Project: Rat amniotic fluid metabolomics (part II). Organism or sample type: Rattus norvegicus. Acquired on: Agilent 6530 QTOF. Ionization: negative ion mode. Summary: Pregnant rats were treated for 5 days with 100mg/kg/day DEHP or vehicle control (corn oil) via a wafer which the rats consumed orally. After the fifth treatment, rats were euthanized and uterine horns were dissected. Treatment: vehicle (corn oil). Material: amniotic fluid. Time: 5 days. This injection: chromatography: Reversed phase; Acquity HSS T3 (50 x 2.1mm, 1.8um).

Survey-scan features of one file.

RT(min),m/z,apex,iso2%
0.13,255.233,8.1e2,-
0.16,130.963,1.1e3,-
0.28,235.925,1.5e3,-
0.30,178.976,1.7e3,-
0.35,283.264,8.4e2,-
0.40,232.914,1.6e3,-
0.43,149.994,1.2e3,-
0.44,956.975,1.6e3,-
0.46,232.917,1.6e3,-
0.47,257.819,3.0e3,-
0.47,267.850,9.8e2,-
0.48,164.836,3.1e3,-
0.48,255.823,2.2e3,-
0.48,207.836,2.0e3,-
0.48,205.839,1.8e3,-
0.48,356.922,1.1e3,-
0.48,138.919,9.5e2,-
0.49,402.916,2.3e3,-
0.49,304.914,1.9e3,-
0.49,208.960,1.8e3,-
0.49,236.931,9.4e2,-
0.50,376.910,3.4e3,-
0.50,252.901,2.8e3,-
0.50,265.928,2.5e3,-
0.50,378.909,2.4e3,-
0.50,426.929,2.3e3,-
0.50,472.919,2.0e3,-
0.50,456.926,2.0e3,-
0.50,458.908,2.0e3,-
0.50,455.928,2.0e3,-
0.50,115.990,1.9e3,-
0.50,172.867,1.5e3,-
0.50,116.987,1.4e3,-
0.50,247.962,1.3e3,-
0.50,217.865,1.3e3,-
0.50,470.900,1.2e3,-
0.50,528.879,1.2e3,-
0.50,541.911,1.1e3,-
0.50,570.903,1.1e3,-
0.50,294.880,1.0e3,-
0.51,454.927,3.6e3,-
0.51,342.945,3.4e3,-
0.51,487.040,2.6e3,-
0.51,428.929,2.3e3,-
0.51,215.867,1.8e3,-
0.51,126.881,1.5e3,-
0.51,358.936,9.6e2,-
0.51,245.965,8.1e2,-
0.51,284.923,2.4e3,-
0.51,623.011,2.1e3,-
0.51,555.027,1.4e3,-
0.52,563.139,3.0e3,-
0.52,313.049,2.3e3,-
0.52,449.024,2.1e3,-
0.52,381.037,1.6e3,-
0.52,446.902,1.2e3,-
0.52,682.887,1.0e3,-
0.53,335.044,3.1e3,-
0.53,585.136,2.5e3,-
0.54,636.981,3.4e3,-
0.54,471.020,3.3e3,-
0.54,606.994,3.3e3,-
0.54,403.032,3.0e3,-
0.54,658.893,3.0e3,-
0.54,517.148,2.5e3,-
0.54,568.994,2.2e3,-
0.54,630.886,1.5e3,-
0.55,267.057,2.4e3,-
0.56,620.766,2.9e3,-
0.57,375.138,2.7e3,-
0.57,131.082,2.6e3,-
0.57,650.631,2.0e3,-
0.58,568.622,3.4e3,-
0.58,572.618,3.3e3,-
0.58,172.022,3.3e3,-
0.58,396.743,3.3e3,-
0.58,510.662,3.2e3,-
0.58,638.606,2.8e3,-
0.58,814.481,2.8e3,-
0.58,628.580,1.5e3,-
0.59,241.091,2.9e3,-
0.59,480.707,1.3e3,-
0.61,187.119,3.1e3,-
0.61,726.640,1.7e3,-
0.61,378.895,1.7e3,-
0.61,738.653,1.2e3,-
0.61,902.517,2.9e3,-
0.61,904.519,2.8e3,-
0.61,908.524,2.0e3,-
0.61,877.500,1.9e3,-
0.61,857.497,9.8e2,-
0.63,181.967,3.2e3,-
0.63,506.629,3.1e3,-
0.63,262.978,3.0e3,-
0.63,448.669,2.9e3,-
0.63,282.778,2.8e3,-
0.63,460.648,2.7e3,-
0.63,869.529,2.3e3,-
0.63,274.792,1.7e3,-
0.63,108.902,1.7e3,-
